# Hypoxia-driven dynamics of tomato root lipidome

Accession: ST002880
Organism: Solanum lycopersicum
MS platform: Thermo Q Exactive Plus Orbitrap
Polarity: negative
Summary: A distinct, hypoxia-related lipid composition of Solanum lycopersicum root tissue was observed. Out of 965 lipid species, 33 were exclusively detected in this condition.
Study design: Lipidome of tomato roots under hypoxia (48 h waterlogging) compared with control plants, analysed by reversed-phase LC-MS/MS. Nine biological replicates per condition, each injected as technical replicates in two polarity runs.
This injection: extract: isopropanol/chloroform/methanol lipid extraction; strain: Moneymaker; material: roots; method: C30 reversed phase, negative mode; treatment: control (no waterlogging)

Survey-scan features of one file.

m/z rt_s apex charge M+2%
336.859 4 4.0e5 - -
112.998 4 1.5e5 - -
217.865 5 5.0e5 - -
156.894 7 1.6e5 - -
164.894 7 8.9e4 - -
248.849 7 7.3e4 - -
134.874 7 7.3e4 - -
230.956 7 7.2e4 - -
265.851 7 6.7e4 - -
134.893 9 3.1e5 - -
113.925 9 3.0e5 - -
206.883 9 1.1e5 - -
161.893 9 9.3e4 - -
204.882 9 7.8e4 - -
203.883 9 7.6e4 - -
200.884 9 6.3e4 - -
222.878 10 1.1e5 - -
219.878 10 8.2e4 - -
216.879 10 7.4e4 - -
224.880 10 5.5e4 - -
241.914 12 1.4e5 - -
131.914 13 2.9e5 - -
117.018 15 4.3e5 - -
101.940 15 3.0e5 - -
112.998 15 1.6e5 - -
128.927 15 1.6e5 - -
172.829 15 1.6e5 - -
157.862 15 1.1e5 - -
174.828 15 6.7e4 - -
119.906 15 6.0e4 - -
176.912 15 5.8e4 - -
196.854 15 5.7e4 - -
179.891 16 3.1e5 - -
170.832 16 3.1e5 - -
209.833 16 3.0e5 - -
319.817 16 1.7e5 - -
255.822 16 1.5e5 - -
160.841 16 1.2e5 - -
181.889 16 1.1e5 - -
275.824 16 1.1e5 - -
